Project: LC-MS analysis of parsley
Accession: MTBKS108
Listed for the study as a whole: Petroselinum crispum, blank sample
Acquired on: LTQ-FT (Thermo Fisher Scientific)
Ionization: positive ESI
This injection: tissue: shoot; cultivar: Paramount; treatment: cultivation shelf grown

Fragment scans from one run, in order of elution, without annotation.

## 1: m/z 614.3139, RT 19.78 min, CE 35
```
443.2231 / 9999,
444.4766 / 6406,
480.0862 / 3088,
451.8214 / 2658,
511.1253 / 2571,
401.1168 / 2383,
551.1805 / 1825,
431.9127 / 1766,
510.1359 / 1756,
596.1815 / 1362,
450.0741 / 1214,
595.3430 / 959,
294.9761 / 850,
296.2578 / 825
```

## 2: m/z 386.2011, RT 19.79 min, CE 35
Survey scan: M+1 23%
```
294.8257 / 9999,
340.3079 / 7187,
296.1812 / 7031,
254.1464 / 6640,
367.7140 / 6074,
114.9777 / 5541,
325.1883 / 5185,
298.2121 / 4987,
377.4604 / 4443,
282.2269 / 3884,
342.9207 / 3779,
370.8322 / 2854,
319.1548 / 2790,
299.1597 / 2688
```

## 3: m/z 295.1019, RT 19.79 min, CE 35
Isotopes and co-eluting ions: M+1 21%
```
228.1655 / 9999,
214.1299 / 7997,
205.1004 / 6674,
277.2534 / 6069,
258.9313 / 5746,
115.0113 / 4821,
248.9496 / 4182,
271.7643 / 2734,
97.0101 / 2729,
145.1209 / 2489,
190.1187 / 2037,
250.0693 / 1783,
240.8315 / 1570,
177.1502 / 1362
```

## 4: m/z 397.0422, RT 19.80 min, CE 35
```
306.9763 / 9999,
378.9503 / 8129,
262.9214 / 6655,
260.9933 / 6142,
351.0712 / 6000,
335.0795 / 5810,
248.8633 / 5414,
280.9317 / 4033,
308.8675 / 1562,
272.9357 / 1362,
367.2195 / 1274,
288.9766 / 1193,
333.0095 / 1000,
361.1064 / 801
```

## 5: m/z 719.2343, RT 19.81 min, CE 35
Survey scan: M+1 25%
```
417.1849 / 9999,
613.0168 / 6313,
540.8531 / 4184,
683.0928 / 3606,
416.4110 / 2430,
367.3242 / 1867,
378.8448 / 1612,
531.3972 / 1307
```

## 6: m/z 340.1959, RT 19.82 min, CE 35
```
132.0853 / 9999,
236.0102 / 8520,
322.2115 / 4128,
317.0538 / 2395,
296.1302 / 2353,
208.8308 / 1741,
322.9914 / 1603,
259.0233 / 1235,
293.9763 / 1222,
312.3126 / 1136,
298.7513 / 1133,
213.0069 / 1113,
279.9330 / 1043,
326.3987 / 1020
```

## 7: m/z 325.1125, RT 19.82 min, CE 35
```
268.1661 / 9999,
269.1580 / 2634
```

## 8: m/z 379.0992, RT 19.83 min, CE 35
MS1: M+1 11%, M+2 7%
```
363.0593 / 9999,
218.9630 / 2820,
319.0296 / 1881,
345.0881 / 1826,
201.0438 / 1683,
320.9818 / 1300,
290.9903 / 1049,
260.8632 / 852,
337.1843 / 648,
249.1451 / 636,
247.1400 / 544,
264.8862 / 416
```

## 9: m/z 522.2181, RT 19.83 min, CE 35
```
182.0019 / 9999,
165.0657 / 2355,
343.0229 / 889,
314.0226 / 840,
324.8659 / 781,
342.3323 / 767
```

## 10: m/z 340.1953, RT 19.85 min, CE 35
```
236.0132 / 9999,
132.1212 / 6694,
317.0206 / 3266,
322.1765 / 2932,
212.9890 / 2524,
162.8513 / 1732,
295.9684 / 1391,
312.1862 / 937,
208.9651 / 831,
192.0349 / 765,
293.8899 / 710,
272.9395 / 676,
295.3053 / 571,
250.1007 / 558
```

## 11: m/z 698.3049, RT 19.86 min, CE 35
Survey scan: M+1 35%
```
685.4950 / 9999,
527.3332 / 7973,
681.2308 / 7333,
662.8601 / 5844,
537.1769 / 4270,
636.7254 / 3969,
601.1718 / 3435,
599.1136 / 2763,
566.8829 / 2494,
595.2465 / 1739,
594.4372 / 1704,
491.0917 / 1617,
374.8598 / 681
```

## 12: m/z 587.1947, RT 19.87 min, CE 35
```
395.0262 / 9999,
424.9826 / 2358,
454.8879 / 1819,
541.2003 / 1127,
216.9946 / 832,
290.2730 / 812,
566.9028 / 732,
453.0229 / 597,
436.8406 / 590,
307.1410 / 576,
569.1426 / 450,
363.3578 / 443
```

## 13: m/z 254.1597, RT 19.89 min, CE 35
```
236.0286 / 9999,
226.2600 / 2383,
212.1698 / 1809,
218.0406 / 1803,
140.0200 / 1703,
210.0745 / 1620,
218.9642 / 1587,
194.0893 / 1483,
237.1232 / 1351,
213.0347 / 1257,
208.1077 / 1081,
199.9488 / 894,
192.1892 / 675,
198.0722 / 652
```

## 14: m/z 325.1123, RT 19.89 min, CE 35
```
268.1941 / 9999,
269.1747 / 2489
```

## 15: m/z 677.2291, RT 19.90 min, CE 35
```
381.0633 / 9999,
495.1588 / 7441,
659.3300 / 5371,
531.0606 / 5029,
336.1279 / 3552,
561.2027 / 1750
```

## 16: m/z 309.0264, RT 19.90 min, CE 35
```
262.9572 / 9999,
202.9203 / 4736,
220.9059 / 4082,
291.1455 / 2805,
179.1256 / 1495,
245.0273 / 1226,
216.9022 / 882,
198.9948 / 871,
281.0099 / 745,
188.0244 / 635,
170.0449 / 537,
233.1747 / 424
```

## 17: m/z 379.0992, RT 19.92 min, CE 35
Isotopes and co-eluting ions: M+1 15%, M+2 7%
```
333.0234 / 9999,
361.1226 / 8627,
246.9237 / 4494,
288.9465 / 3989,
274.1315 / 3647,
180.8608 / 3005,
305.1930 / 3003,
277.1007 / 2878,
136.9420 / 2334,
170.1684 / 1788,
322.0921 / 1760,
343.1097 / 1737,
203.0060 / 1666,
349.1828 / 1590
```

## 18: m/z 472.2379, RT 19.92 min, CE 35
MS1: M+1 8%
```
368.0375 / 9999,
426.0583 / 9364,
264.1620 / 8896,
380.2447 / 2800,
382.1525 / 1714,
375.9995 / 1645,
294.9998 / 1620,
454.2454 / 1594,
322.6604 / 1495,
278.0781 / 1377,
345.1831 / 1349,
361.9262 / 1221,
395.1979 / 1174,
323.9974 / 1094
```

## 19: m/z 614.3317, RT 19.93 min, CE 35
```
568.3427 / 9999,
390.4808 / 8319,
546.5030 / 5112,
596.4478 / 4401,
523.2452 / 3039,
346.1413 / 2495,
528.2358 / 2412,
334.2435 / 2251,
348.9044 / 1825,
480.0463 / 1698,
479.3314 / 1468,
513.1894 / 1467,
306.0945 / 1445,
552.2502 / 1311
```

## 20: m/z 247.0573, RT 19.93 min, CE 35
```
229.1764 / 9999,
200.9360 / 3027,
232.0610 / 2766,
172.9895 / 917,
187.1099 / 908,
189.0623 / 864,
219.1406 / 707,
206.0916 / 621,
203.1350 / 567,
175.1369 / 541,
158.9883 / 513,
185.2118 / 468,
168.9256 / 433,
217.0318 / 433
```

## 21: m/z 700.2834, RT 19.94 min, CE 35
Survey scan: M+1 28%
```
610.7877 / 9999,
653.7863 / 8852,
530.1100 / 6860,
294.8303 / 6035,
681.8858 / 5908,
452.5032 / 5849,
553.5814 / 5268,
494.2355 / 4948,
492.0392 / 4880,
668.2355 / 4587,
336.1819 / 3869,
520.2555 / 3750,
510.4519 / 2363,
535.3480 / 1734
```

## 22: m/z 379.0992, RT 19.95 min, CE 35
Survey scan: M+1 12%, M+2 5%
```
181.0311 / 9999,
231.0494 / 7143,
361.2087 / 7084,
316.9305 / 6489,
343.1616 / 5180,
347.8571 / 5136,
289.0522 / 4689,
216.1701 / 3676,
274.2042 / 3208,
312.8500 / 3100,
333.2881 / 2990,
195.0946 / 2822,
247.2617 / 2507,
323.0942 / 2223
```

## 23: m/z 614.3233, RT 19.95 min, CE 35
```
549.9084 / 9999,
444.0647 / 7348,
568.0150 / 6132,
430.8616 / 5742,
508.3402 / 5712,
598.5002 / 5039,
496.0409 / 3835,
362.1243 / 3540,
517.2510 / 2759,
596.0909 / 2639,
408.1359 / 2634,
272.1394 / 2374,
499.7341 / 2295,
481.9437 / 2095
```

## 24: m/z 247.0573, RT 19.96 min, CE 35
```
229.1052 / 9999,
201.0512 / 3049,
232.0766 / 1865,
187.0713 / 850,
159.1068 / 655,
219.2176 / 620,
216.9018 / 604,
205.1412 / 572,
172.9979 / 534,
228.0964 / 463,
198.9723 / 426
```

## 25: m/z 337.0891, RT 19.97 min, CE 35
```
175.0876 / 9999,
290.9643 / 9589,
319.1512 / 6943,
318.0239 / 3051,
309.0793 / 2026,
307.2047 / 1748,
187.0362 / 1726,
320.1801 / 1611,
308.1096 / 1550,
311.9470 / 1532,
189.0245 / 1477,
246.9532 / 1461,
277.1473 / 1390,
263.0535 / 1367
```

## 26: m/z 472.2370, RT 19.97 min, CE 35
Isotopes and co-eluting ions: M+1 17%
```
264.1536 / 9999,
426.1524 / 9062,
368.1534 / 8861,
454.1179 / 4438,
380.0992 / 2087,
443.2447 / 1594,
425.0343 / 1587,
337.0511 / 1529,
430.7912 / 1517,
340.3419 / 1246,
338.2649 / 1190,
435.9002 / 951,
456.0019 / 948,
369.2180 / 922
```

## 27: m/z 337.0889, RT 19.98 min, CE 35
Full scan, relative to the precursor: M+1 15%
```
175.1614 / 9999,
318.8093 / 9574,
293.1478 / 4895,
291.1561 / 3982,
217.1375 / 2754,
263.0489 / 1545,
248.0252 / 1395,
204.8605 / 1362,
246.9392 / 1271,
264.9987 / 1165,
307.1279 / 1122,
249.0231 / 1121,
279.2914 / 1106,
188.8475 / 1094
```

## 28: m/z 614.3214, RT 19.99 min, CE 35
```
597.3618 / 9999,
390.1937 / 9770,
548.8528 / 9643,
422.3066 / 8017,
596.0452 / 7524,
431.9056 / 6547,
501.3233 / 5180,
524.3681 / 4843,
354.0060 / 4243,
479.0896 / 3957,
480.0966 / 3564,
517.1345 / 3293,
392.2117 / 3271,
508.0331 / 1542
```

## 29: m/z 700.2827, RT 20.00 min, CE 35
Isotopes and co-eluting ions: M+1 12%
```
682.4806 / 9999,
566.1774 / 6440,
633.1269 / 6293,
536.6416 / 5932,
539.3146 / 5078,
359.8536 / 4365,
616.9204 / 3779,
524.1658 / 3681,
530.1766 / 3174,
596.1957 / 2793,
637.6700 / 2541,
522.1425 / 2308,
346.9677 / 1930,
595.4357 / 1844
```

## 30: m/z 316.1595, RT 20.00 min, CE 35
```
298.8662 / 9999,
137.0886 / 8163,
298.0122 / 6186,
270.1747 / 2885,
301.1307 / 2015,
292.7314 / 1229,
287.2381 / 1179,
272.2016 / 943,
279.1598 / 889,
302.1790 / 763,
289.0580 / 630,
215.9569 / 605,
256.1326 / 535,
254.9787 / 532
```

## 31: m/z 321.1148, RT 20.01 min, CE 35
```
231.1450 / 9999,
303.0544 / 7709,
274.9879 / 5297,
159.0660 / 4943,
258.9753 / 3364,
185.0627 / 2202,
261.2090 / 1891,
204.9225 / 1601,
219.0062 / 1571,
293.1519 / 1427,
291.1919 / 1095,
236.2755 / 1075,
285.1105 / 819,
248.8756 / 812
```

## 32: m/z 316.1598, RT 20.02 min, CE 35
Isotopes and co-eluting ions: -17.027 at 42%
```
298.9200 / 9999,
136.9826 / 7143,
298.1734 / 5029,
297.2452 / 2086,
235.1209 / 1784,
228.1818 / 985,
270.0042 / 909,
307.2558 / 864,
175.1252 / 666,
220.2484 / 523,
272.0354 / 438,
288.3441 / 426,
271.0540 / 409
```

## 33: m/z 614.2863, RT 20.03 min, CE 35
```
567.8817 / 9999,
523.6755 / 8686,
597.6741 / 6391,
595.6392 / 5405,
596.2479 / 3152,
594.0228 / 2676,
552.0561 / 2510,
409.9985 / 2163,
406.4189 / 2134,
578.0169 / 2058,
603.9130 / 1948,
323.1716 / 1809,
554.2805 / 1800,
528.1838 / 1515
```

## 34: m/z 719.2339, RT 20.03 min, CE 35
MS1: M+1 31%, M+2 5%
```
454.1623 / 9999,
549.9050 / 8168,
588.0926 / 4931,
549.2137 / 3208
```

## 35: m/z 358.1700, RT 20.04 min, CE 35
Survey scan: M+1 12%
```
341.6503 / 9999,
296.0222 / 8861,
295.1605 / 7519,
259.7955 / 3193,
209.8637 / 1383,
258.9108 / 1169,
258.2789 / 1152,
313.0171 / 945,
115.0291 / 757,
208.8867 / 672,
115.9884 / 629,
142.1825 / 528,
314.7763 / 526,
317.8891 / 473
```

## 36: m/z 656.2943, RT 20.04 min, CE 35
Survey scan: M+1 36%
```
485.2816 / 9999,
508.2626 / 9589,
637.6738 / 5317,
566.3190 / 4738,
568.0353 / 2428,
430.0511 / 2378,
198.9282 / 2317,
535.1113 / 1609,
626.4337 / 1316,
432.9181 / 1311,
534.4642 / 1201,
427.9023 / 1092
```

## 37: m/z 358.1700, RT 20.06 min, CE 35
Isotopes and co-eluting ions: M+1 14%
```
294.9321 / 9999,
340.7186 / 5576,
258.7216 / 3774,
294.1996 / 1828,
208.9671 / 1131,
339.7738 / 1016,
115.0019 / 626,
178.8523 / 410
```

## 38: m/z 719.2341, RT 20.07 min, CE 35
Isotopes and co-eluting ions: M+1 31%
```
593.7729 / 9999,
568.1770 / 2866,
545.1005 / 2754,
648.7079 / 2451,
587.4528 / 2414
```

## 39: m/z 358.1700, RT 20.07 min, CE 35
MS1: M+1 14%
```
296.0067 / 9999,
294.9551 / 5932,
259.8049 / 3132,
258.7225 / 1712,
294.0207 / 1692,
313.1774 / 898,
209.7743 / 867,
115.0300 / 664,
208.8716 / 605,
164.0300 / 529,
253.9496 / 416
```

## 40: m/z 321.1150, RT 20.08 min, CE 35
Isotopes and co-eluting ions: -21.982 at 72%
```
303.1682 / 9999,
275.0425 / 6991,
158.9423 / 5654,
230.9241 / 5610,
258.9275 / 3183,
260.9473 / 2759,
205.0585 / 1920,
265.3007 / 1282,
247.0314 / 1061,
190.2188 / 869,
237.1736 / 820,
285.0004 / 727,
248.9195 / 682,
277.1151 / 665
```

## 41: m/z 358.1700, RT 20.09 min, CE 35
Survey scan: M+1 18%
```
295.0691 / 9999,
340.6840 / 6269,
258.9446 / 3952,
208.9811 / 1350,
258.2039 / 923,
114.8883 / 746,
339.7309 / 578
```

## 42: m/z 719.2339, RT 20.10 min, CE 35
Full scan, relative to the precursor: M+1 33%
```
660.7932 / 9999,
673.5317 / 9877,
379.0112 / 8056,
585.0303 / 7797,
557.0093 / 6533,
699.1932 / 5522,
495.3206 / 3303,
323.2894 / 3139,
701.0125 / 1572
```

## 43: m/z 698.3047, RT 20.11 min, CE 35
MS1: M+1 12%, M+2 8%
```
680.1780 / 9999,
594.0724 / 8720,
540.4883 / 5912,
653.9547 / 5512,
510.0548 / 3789,
602.0668 / 3735,
448.0367 / 3337,
565.9189 / 3186,
397.1125 / 2790,
281.0545 / 2336,
400.3180 / 2091,
356.0757 / 1086,
551.0713 / 994
```

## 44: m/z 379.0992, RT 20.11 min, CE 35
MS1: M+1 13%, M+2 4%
```
336.1100 / 9999,
259.0281 / 3701,
334.2397 / 3598,
361.2481 / 3354,
362.2431 / 1628,
320.2996 / 1445,
289.2328 / 1069,
119.9398 / 1030,
291.1170 / 980,
247.1948 / 879,
358.2873 / 846,
307.2476 / 782,
321.2715 / 770,
248.8736 / 646
```

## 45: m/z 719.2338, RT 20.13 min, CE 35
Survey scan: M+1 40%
```
584.9606 / 9999,
504.1957 / 8197,
640.6430 / 6884,
658.7368 / 5673,
686.6273 / 2219
```

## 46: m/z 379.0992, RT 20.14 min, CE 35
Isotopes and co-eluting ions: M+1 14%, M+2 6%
```
363.1043 / 9999,
259.0545 / 3982,
200.8569 / 2386,
219.0213 / 2187,
249.0449 / 2123,
334.9987 / 2106,
290.9950 / 2026,
247.1064 / 1944,
362.3698 / 1538,
337.0472 / 1510,
345.0850 / 1395,
319.1428 / 1316,
334.1038 / 1297,
233.1450 / 721
```

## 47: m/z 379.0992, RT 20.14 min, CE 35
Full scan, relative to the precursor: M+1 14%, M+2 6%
```
336.0646 / 9999,
259.1861 / 8949,
291.0853 / 4475,
333.9401 / 3371,
362.0567 / 2265,
361.3029 / 1747,
319.9011 / 1586,
275.9051 / 1428,
172.1911 / 1210,
363.1430 / 1094,
277.9864 / 948,
321.1971 / 834,
119.8913 / 673,
318.9302 / 534
```

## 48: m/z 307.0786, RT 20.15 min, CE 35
```
289.1255 / 9999,
261.0771 / 5903,
201.0674 / 2009,
288.3542 / 1485,
247.0630 / 1244,
190.1644 / 1088,
219.0622 / 1074,
278.9090 / 935,
189.1117 / 848,
208.8298 / 821,
244.2271 / 767,
290.1195 / 705,
131.0684 / 662,
203.8882 / 646
```

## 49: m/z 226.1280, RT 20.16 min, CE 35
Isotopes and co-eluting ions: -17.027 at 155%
```
208.8942 / 9999,
208.2608 / 5356,
163.0994 / 948
```

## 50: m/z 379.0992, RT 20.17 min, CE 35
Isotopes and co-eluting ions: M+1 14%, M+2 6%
```
362.9772 / 9999,
259.1071 / 4091,
201.0096 / 3134,
318.9980 / 3069,
291.0609 / 3061,
218.8383 / 1918,
345.0878 / 1597,
334.1490 / 1454,
335.0547 / 1428,
260.1500 / 1369,
353.0380 / 1152,
249.2403 / 1052,
337.0336 / 988,
247.1133 / 850
```

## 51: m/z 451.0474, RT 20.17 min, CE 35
```
391.1036 / 9999,
182.0132 / 4135,
433.0013 / 3977,
353.1038 / 3933,
245.0002 / 2571,
361.0440 / 2081,
405.1033 / 1300,
347.2355 / 891,
318.2213 / 842,
289.2391 / 691,
220.9503 / 683,
319.2909 / 635,
352.2066 / 564,
432.1314 / 498
```

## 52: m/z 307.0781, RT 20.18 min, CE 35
```
288.9100 / 9999,
260.9412 / 6323,
190.2353 / 1446,
271.1036 / 1235,
247.1422 / 986,
130.0560 / 973,
245.1287 / 964,
189.2055 / 898,
279.0551 / 796,
218.8414 / 784,
242.8866 / 715,
201.1219 / 640,
185.9468 / 603,
263.1085 / 579
```

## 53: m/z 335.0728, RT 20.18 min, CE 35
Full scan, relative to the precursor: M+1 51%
```
317.1359 / 9999,
288.9270 / 6391,
270.9577 / 3425,
247.0425 / 2306,
291.1532 / 2014,
275.2120 / 1728,
245.2329 / 1439,
299.0927 / 1365,
126.9774 / 1267,
273.0528 / 1014,
186.9941 / 873,
130.0792 / 815,
233.0509 / 713,
208.8993 / 705
```

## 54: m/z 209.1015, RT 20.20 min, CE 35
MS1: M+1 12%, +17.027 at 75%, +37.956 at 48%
```
162.8598 / 9999,
191.0066 / 5751,
180.9239 / 1372,
144.9290 / 1079,
192.9312 / 1004,
200.0511 / 872,
153.0675 / 788,
167.0595 / 600,
149.0739 / 469,
165.0770 / 467,
167.9622 / 456
```

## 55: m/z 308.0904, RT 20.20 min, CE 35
```
178.9968 / 9999,
161.9653 / 2546,
233.0084 / 1637,
290.1073 / 727
```

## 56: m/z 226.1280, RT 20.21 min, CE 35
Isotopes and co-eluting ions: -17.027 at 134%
```
208.9740 / 9999,
208.2592 / 5790,
162.8619 / 1505,
180.1513 / 502
```

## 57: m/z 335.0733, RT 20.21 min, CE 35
```
317.2551 / 9999,
289.0530 / 8129,
275.1987 / 2087,
301.7567 / 1653,
263.1486 / 1340,
247.0808 / 1286,
233.1428 / 1136,
270.9296 / 1060,
327.0840 / 1040,
291.1762 / 1003,
272.9540 / 991,
299.9699 / 962,
262.1746 / 918,
186.8601 / 911
```

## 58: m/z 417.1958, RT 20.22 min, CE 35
```
400.2569 / 9999,
399.1602 / 6430,
347.0677 / 2563,
302.1155 / 2281,
327.1274 / 2254,
312.6720 / 1979,
389.2832 / 1958,
381.3091 / 1715,
255.1468 / 1600,
371.3959 / 1377,
373.2895 / 1376,
352.9570 / 1332,
385.3850 / 1308,
204.2393 / 1278
```

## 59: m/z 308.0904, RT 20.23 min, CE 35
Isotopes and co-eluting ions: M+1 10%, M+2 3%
```
179.0114 / 9999,
161.9669 / 2649,
233.1313 / 1571,
290.0942 / 643
```

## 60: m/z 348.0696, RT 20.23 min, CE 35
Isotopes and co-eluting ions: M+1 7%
```
135.9703 / 9999,
118.9367 / 472
```
